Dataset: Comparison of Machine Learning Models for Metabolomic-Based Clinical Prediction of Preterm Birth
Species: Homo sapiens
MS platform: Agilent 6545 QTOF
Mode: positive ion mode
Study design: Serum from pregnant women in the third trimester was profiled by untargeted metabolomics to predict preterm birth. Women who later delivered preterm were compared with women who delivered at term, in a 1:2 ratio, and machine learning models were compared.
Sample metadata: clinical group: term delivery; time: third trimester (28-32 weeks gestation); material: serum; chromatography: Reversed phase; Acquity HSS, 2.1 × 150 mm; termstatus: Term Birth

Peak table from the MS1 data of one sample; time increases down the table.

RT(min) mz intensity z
4.58 609.344 6.1e2 -
4.58 180.101 6.0e2 -
4.58 213.073 9.4e2 -
4.58 586.859 4.2e2 -
4.59 313.664 6.3e2 -
4.59 358.209 1.5e3 -
4.59 608.842 9.5e2 -
4.59 129.091 7.1e2 -
4.59 224.128 6.5e2 -
4.59 196.098 6.1e2 -
4.60 586.358 6.5e2 -
4.60 323.122 6.0e2 -
4.60 559.814 4.8e2 -
4.60 324.144 4.7e2 -
4.60 145.134 4.1e2 -
4.61 273.130 1.2e3 -
4.61 283.163 4.7e2 -
4.61 597.850 4.5e2 -
4.61 520.331 4.3e2 -
4.61 255.120 1.9e3 1
4.61 199.132 9.5e2 -
4.61 481.276 6.5e2 -
4.61 237.162 4.7e2 -
4.61 199.058 4.2e2 -
4.62 347.166 1.4e3 -
4.62 313.153 4.8e2 -
4.62 111.080 4.5e2 -
4.62 402.235 1.8e3 1
4.62 123.081 8.5e2 -
4.62 265.104 8.1e2 -
4.63 128.107 9.5e2 -
4.63 150.089 8.6e2 -
4.63 239.070 6.0e2 -
4.63 209.079 2.0e3 -
4.63 331.210 1.0e3 -
4.63 642.391 4.8e2 -
4.63 236.125 4.5e2 -
4.64 929.544 2.5e3 1
4.64 117.549 1.3e3 -
4.64 211.143 6.9e2 -
4.64 97.065 5.0e2 -
4.64 144.549 4.5e2 -
4.64 251.088 3.9e2 -
4.64 203.044 6.9e2 -
4.64 451.250 6.3e2 -
4.64 138.062 6.3e2 -
4.64 179.106 5.9e2 -
4.64 615.347 5.2e2 -
4.64 842.475 5.0e2 -
4.64 532.303 4.9e2 -
4.64 587.342 4.8e2 -
4.64 143.070 4.1e2 -
4.65 664.376 1.3e3 -
4.65 673.381 7.1e2 2
4.65 234.123 6.1e2 -
4.65 139.076 4.4e2 -
4.65 135.081 4.1e2 -
4.66 469.277 9.0e2 -
4.66 192.102 6.6e2 -
4.67 77.998 4.3e2 -
4.67 183.063 1.3e3 -
4.67 205.045 6.1e2 -
4.67 174.105 4.8e2 -
4.67 641.891 4.6e2 -
4.67 653.382 4.1e2 -
4.68 663.874 1.3e3 1
4.68 400.220 5.8e2 -
4.68 120.531 4.5e2 -
4.68 233.114 1.1e3 -
4.68 931.541 4.8e2 -
4.69 476.268 5.4e2 -
4.69 719.910 1.1e3 -
4.69 622.355 7.0e2 -
4.69 279.120 4.4e2 -
4.69 284.155 3.9e2 -
4.70 420.294 7.1e2 -
4.70 531.801 6.4e2 -
4.70 671.877 5.3e2 -
4.70 694.893 4.8e2 -
4.70 244.084 4.7e2 -
4.71 261.157 9.9e2 -
4.71 350.225 8.2e2 -
4.71 652.883 5.3e2 -
4.71 189.054 5.3e2 -
4.71 143.118 4.9e2 -
4.71 167.107 4.2e2 -
4.71 211.058 1.3e3 -
4.71 728.413 1.2e3 2
4.71 291.081 1.0e3 -
4.71 143.036 8.0e2 -
4.71 806.460 6.0e2 -
4.71 250.144 5.7e2 -
4.71 213.073 5.3e2 -
4.71 169.085 5.2e2 -
4.71 264.143 4.9e2 -
4.71 960.555 4.5e2 -
4.72 672.879 1.1e3 -
4.72 112.534 4.1e2 -
4.72 672.377 4.0e2 -
4.72 285.064 6.7e2 -
4.72 211.131 5.7e2 -
4.72 471.737 5.6e2 2
4.72 838.480 5.6e2 -
4.72 695.391 4.2e2 -
4.72 735.922 3.9e2 -
4.73 569.313 2.2e3 1
4.73 719.409 1.7e3 1
4.73 783.947 1.1e3 2
4.73 699.441 8.2e2 -
4.73 782.945 6.7e2 2
4.73 587.836 4.9e2 -
4.73 805.960 4.7e2 -
4.73 729.416 4.7e2 -
4.73 750.928 4.4e2 -
4.73 679.388 4.2e2 2
4.73 364.222 4.0e2 -
4.73 774.942 1.2e3 2
4.73 959.554 6.9e2 -
4.73 727.410 6.7e2 2
4.73 733.423 5.8e2 -
4.73 670.882 5.8e2 2
4.73 91.054 4.0e2 -
4.74 103.054 1.5e3 -
4.74 357.117 5.1e2 -
4.74 697.423 4.5e2 2
4.75 839.481 1.0e3 -
4.75 776.449 4.2e2 -
4.75 82.021 4.1e2 -
4.75 587.335 6.8e2 -
4.75 343.136 4.5e2 -
4.75 323.123 4.2e2 -
4.76 677.398 2.1e3 1
4.76 216.100 1.1e3 -
4.76 830.977 1.1e3 2
4.76 238.143 9.7e2 -
4.76 657.589 6.8e2 2
4.76 782.449 5.3e2 -
4.76 643.370 5.3e2 -
4.76 726.916 5.2e2 -
4.77 657.840 9.2e2 2
4.77 361.147 4.8e2 -
4.77 734.421 4.7e2 -
4.77 917.028 4.1e2 -
4.77 839.983 8.6e2 1
4.77 405.759 8.1e2 2
4.77 218.115 5.7e2 -
4.77 307.115 4.7e2 -
4.77 845.488 4.4e2 -
4.77 638.383 3.9e2 -
4.78 255.120 1.7e3 -
4.78 253.140 9.1e2 -
4.78 592.346 8.0e2 1
4.78 304.180 5.9e2 -
4.78 726.415 5.6e2 -
4.78 427.741 5.0e2 -
4.78 583.347 4.3e2 -
4.78 830.476 1.4e3 -
4.78 781.950 5.6e2 -
4.78 495.276 4.5e2 -
4.78 242.107 4.3e2 -
4.78 838.978 3.9e2 -
4.79 273.159 6.0e2 -
4.79 698.904 5.0e2 -
4.79 131.002 4.7e2 -
4.79 790.457 4.1e2 -
4.79 251.175 2.1e3 1
4.79 886.511 1.1e3 -
4.79 861.494 5.8e2 -
4.79 261.066 5.5e2 -
4.80 126.091 1.9e3 -
4.80 239.089 1.5e3 -
4.80 414.235 1.0e3 -
4.80 189.050 4.6e2 -
4.80 222.110 3.9e2 -
4.80 416.749 3.9e2 -
4.80 391.193 9.7e2 -
4.80 190.084 4.3e2 -
4.80 112.533 3.9e2 -
4.81 895.015 8.7e2 2
4.81 642.869 8.3e2 -
4.81 161.057 7.9e2 -
4.81 345.151 5.5e2 -
4.81 790.953 5.4e2 -
4.81 861.995 4.8e2 -
4.81 128.546 4.4e2 -
4.82 211.143 5.1e2 -
4.82 685.102 4.8e2 -
4.82 917.528 4.7e2 -
4.82 514.306 4.5e2 -
4.82 158.118 4.4e2 -
4.82 840.484 5.3e2 -
4.83 306.206 1.2e3 -
4.83 475.324 4.8e2 -
4.83 685.356 4.3e2 -
4.83 580.345 9.7e2 1
4.84 215.126 8.5e2 -
4.84 95.086 8.0e2 -
4.84 846.989 4.1e2 -
4.84 249.109 1.7e3 -
4.84 538.809 1.2e3 1
